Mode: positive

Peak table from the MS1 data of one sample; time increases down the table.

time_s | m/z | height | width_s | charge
216 | 236.168 | 5.4e3 | 4 | -
217 | 607.303 | 2.4e4 | 2 | 2
217 | 809.396 | 1.6e4 | 2 | 3
217 | 617.038 | 1.1e4 | 2 | 2
217 | 616.790 | 8.0e3 | 2 | 2
217 | 740.397 | 7.0e3 | 5 | -
217 | 371.264 | 6.6e3 | 23 | -
217 | 149.061 | 1.5e4 | 2 | -
217 | 199.131 | 6.0e3 | 1 | -
218 | 525.454 | 2.0e4 | 2 | -
218 | 874.075 | 1.8e4 | 2 | 3
218 | 665.543 | 1.2e4 | 3 | 2
218 | 652.068 | 1.1e4 | 2 | 2
218 | 525.657 | 9.8e3 | 3 | -
218 | 517.461 | 9.5e3 | 2 | -
218 | 532.642 | 8.9e3 | 3 | -
218 | 665.290 | 8.2e3 | 3 | 2
218 | 651.815 | 7.6e3 | 2 | 2
218 | 517.663 | 6.8e3 | 2 | -
218 | 312.152 | 5.9e3 | 2 | -
218 | 532.840 | 5.4e3 | 2 | -
218 | 886.722 | 5.1e3 | 2 | 3
218 | 521.658 | 5.1e3 | 2 | -
218 | 524.850 | 3.4e4 | 2 | 1
218 | 665.554 | 1.2e4 | 3 | 2
218 | 868.753 | 1.1e4 | 2 | 3
218 | 522.058 | 7.5e3 | 2 | -
218 | 517.265 | 7.2e3 | 2 | -
218 | 869.747 | 7.2e3 | 3 | -
218 | 521.857 | 6.7e3 | 3 | -
218 | 532.445 | 5.5e3 | 2 | -
218 | 881.405 | 5.3e3 | 2 | 3
218 | 746.136 | 2.1e4 | 2 | -
218 | 981.189 | 1.7e4 | 2 | 3
218 | 597.112 | 1.7e4 | 2 | -
218 | 635.594 | 5.6e3 | 2 | -
218 | 755.369 | 5.2e3 | 2 | 2
218 | 846.784 | 5.1e3 | 2 | 3
219 | 745.886 | 2.2e4 | 2 | 2
219 | 596.913 | 2.2e4 | 2 | -
219 | 745.632 | 1.3e4 | 2 | 1
219 | 786.422 | 1.3e4 | 2 | 3
219 | 597.313 | 1.1e4 | 2 | -
219 | 742.142 | 9.0e3 | 2 | -
219 | 703.572 | 8.5e3 | 24 | -
219 | 741.890 | 8.0e3 | 2 | 2
219 | 589.323 | 5.7e3 | 2 | 1
219 | 593.916 | 5.4e3 | 2 | -
219 | 788.930 | 2.5e4 | 2 | 2
219 | 789.182 | 2.4e4 | 2 | -
219 | 788.680 | 1.5e4 | 2 | 1
219 | 671.112 | 7.9e3 | 3 | -
219 | 670.864 | 1.1e4 | 2 | -
221 | 711.399 | 1.8e4 | 2 | 2
221 | 764.417 | 1.7e4 | 3 | 3
221 | 892.068 | 1.6e4 | 3 | -
221 | 916.891 | 1.4e4 | 2 | 1
221 | 917.488 | 1.2e4 | 2 | -
221 | 741.066 | 1.1e4 | 2 | 3
221 | 917.693 | 7.2e3 | 3 | -
221 | 632.203 | 7.0e3 | 2 | -
221 | 764.078 | 6.0e3 | 2 | 1
221 | 637.916 | 5.8e3 | 2 | -
221 | 632.061 | 5.7e3 | 2 | -
221 | 916.682 | 5.5e3 | 2 | -
221 | 743.725 | 2.6e4 | 2 | 3
221 | 743.562 | 2.2e4 | 2 | 3
221 | 892.267 | 2.1e4 | 2 | -
221 | 917.089 | 1.8e4 | 3 | -
221 | 892.467 | 1.8e4 | 3 | -
221 | 917.291 | 1.6e4 | 3 | -
221 | 892.669 | 1.3e4 | 2 | -
221 | 750.034 | 1.1e4 | 2 | -
221 | 637.626 | 1.0e4 | 2 | -
221 | 889.276 | 9.4e3 | 2 | -
221 | 747.218 | 9.3e3 | 2 | -
221 | 743.392 | 9.2e3 | 2 | -
221 | 889.076 | 8.9e3 | 3 | -
221 | 747.399 | 8.8e3 | 2 | -
221 | 632.348 | 7.9e3 | 2 | -
221 | 740.898 | 7.8e3 | 2 | 3
221 | 632.211 | 7.5e3 | 3 | -
221 | 687.351 | 7.3e3 | 3 | -
221 | 891.872 | 7.0e3 | 3 | 1
221 | 899.862 | 6.7e3 | 3 | -
221 | 770.731 | 6.2e3 | 3 | -
221 | 889.471 | 5.9e3 | 2 | -
221 | 747.613 | 5.2e3 | 2 | -
221 | 736.705 | 2.0e4 | 2 | -
221 | 562.519 | 1.5e4 | 2 | -
221 | 764.247 | 1.3e4 | 3 | 3
221 | 744.377 | 1.2e4 | 2 | -
221 | 749.350 | 1.1e4 | 2 | 3
221 | 562.269 | 1.1e4 | 2 | 2
221 | 637.481 | 9.2e3 | 3 | -
221 | 637.771 | 9.1e3 | 3 | -
221 | 888.872 | 7.7e3 | 2 | -
221 | 744.702 | 6.9e3 | 2 | -
221 | 547.778 | 6.3e3 | 2 | 2
221 | 750.373 | 5.8e3 | 2 | -
222 | 279.096 | 8.5e3 | 2 | -
222 | 726.644 | 9.3e3 | 2 | 2
222 | 231.910 | 7.0e3 | 3 | -
222 | 726.393 | 5.8e3 | 2 | 2
223 | 857.460 | 3.0e4 | 2 | 3
223 | 818.783 | 1.5e4 | 2 | 3
223 | 643.601 | 1.1e4 | 2 | -
223 | 652.838 | 1.1e4 | 2 | 2
223 | 815.238 | 9.7e3 | 2 | -
223 | 643.351 | 8.0e3 | 2 | -
223 | 522.670 | 6.8e3 | 2 | -
223 | 870.108 | 5.6e3 | 2 | 3
224 | 814.838 | 2.0e4 | 2 | -
224 | 814.633 | 1.7e4 | 2 | 1
224 | 814.434 | 9.9e3 | 2 | 1
224 | 653.084 | 1.2e4 | 3 | -
224 | 815.031 | 1.2e4 | 3 | -
225 | 255.942 | 1.2e4 | 4 | -
225 | 218.151 | 5.7e3 | 19 | -
225 | 807.694 | 6.0e3 | 2 | -
225 | 837.454 | 2.9e4 | 2 | -
225 | 837.251 | 2.5e4 | 3 | 1
225 | 837.654 | 2.5e4 | 2 | -
225 | 837.857 | 1.5e4 | 2 | -
225 | 326.083 | 9.5e3 | 2 | -
225 | 740.033 | 8.6e3 | 2 | 3
226 | 837.051 | 1.1e4 | 2 | -
226 | 845.050 | 5.9e3 | 2 | -
226 | 704.370 | 5.4e3 | 2 | -
226 | 773.417 | 3.5e4 | 2 | -
226 | 853.462 | 1.1e4 | 2 | -
226 | 626.331 | 7.1e3 | 2 | -
226 | 947.106 | 7.0e3 | 3 | -
226 | 853.867 | 6.2e3 | 3 | -
226 | 921.681 | 2.8e4 | 2 | 1
226 | 768.075 | 2.8e4 | 2 | 3
226 | 921.882 | 2.7e4 | 2 | -
226 | 768.575 | 2.4e4 | 3 | -
226 | 921.481 | 2.1e4 | 3 | -
226 | 772.915 | 2.1e4 | 2 | 1
226 | 788.924 | 2.0e4 | 2 | -
226 | 946.503 | 2.0e4 | 2 | -
226 | 922.081 | 1.9e4 | 2 | 1
226 | 946.703 | 1.7e4 | 3 | -
226 | 788.753 | 1.5e4 | 2 | 3
226 | 765.741 | 1.4e4 | 3 | -
226 | 658.778 | 1.4e4 | 2 | -
226 | 789.256 | 1.4e4 | 2 | -
226 | 765.574 | 1.3e4 | 2 | 3
226 | 946.904 | 1.3e4 | 2 | -
226 | 658.636 | 1.3e4 | 2 | -
226 | 767.904 | 1.2e4 | 2 | -
226 | 918.488 | 1.2e4 | 2 | -
226 | 853.664 | 1.1e4 | 3 | -
226 | 918.292 | 9.6e3 | 2 | -
226 | 853.258 | 9.2e3 | 2 | -
226 | 653.358 | 8.7e3 | 2 | -
226 | 893.245 | 8.6e3 | 3 | -
226 | 918.885 | 8.4e3 | 2 | -
226 | 747.211 | 8.3e3 | 2 | -
226 | 892.992 | 8.3e3 | 3 | -
226 | 921.281 | 8.1e3 | 2 | -
226 | 933.758 | 7.6e3 | 2 | 2
226 | 929.275 | 7.6e3 | 2 | -
226 | 774.555 | 7.2e3 | 2 | -
226 | 626.524 | 7.0e3 | 2 | -
226 | 774.734 | 6.7e3 | 3 | -
226 | 653.501 | 6.4e3 | 2 | -
226 | 747.607 | 6.2e3 | 2 | -
226 | 853.858 | 6.2e3 | 3 | -
226 | 926.282 | 6.1e3 | 2 | -
226 | 659.066 | 5.9e3 | 1 | -
226 | 788.590 | 5.6e3 | 3 | -
226 | 780.548 | 5.6e3 | 8 | 1
226 | 919.093 | 5.4e3 | 2 | -
226 | 946.098 | 5.4e3 | 2 | -
226 | 795.244 | 5.3e3 | 3 | -
226 | 762.911 | 5.3e3 | 3 | -
227 | 653.215 | 1.0e4 | 2 | -
227 | 658.491 | 9.8e3 | 2 | -
227 | 768.897 | 7.6e3 | 3 | -
227 | 747.406 | 7.2e3 | 3 | -
227 | 862.089 | 6.6e3 | 3 | -
227 | 926.075 | 6.5e3 | 2 | -
227 | 766.081 | 6.0e3 | 2 | -
227 | 646.822 | 5.4e3 | 3 | -
227 | 929.487 | 1.5e4 | 2 | -
227 | 239.966 | 8.5e3 | 24 | -
227 | 658.353 | 6.3e3 | 3 | -
227 | 706.857 | 5.1e3 | 2 | -
227 | 385.146 | 2.1e4 | 2 | 1
227 | 864.481 | 6.7e3 | 2 | -
228 | 686.774 | 1.5e4 | 2 | -
228 | 686.975 | 9.9e3 | 3 | -
228 | 686.374 | 7.8e3 | 2 | -
228 | 864.223 | 7.5e3 | 2 | 2
228 | 858.214 | 5.9e3 | 3 | -
228 | 398.760 | 5.6e3 | 19 | -
228 | 686.580 | 1.3e4 | 3 | -
228 | 572.318 | 1.1e4 | 2 | 3
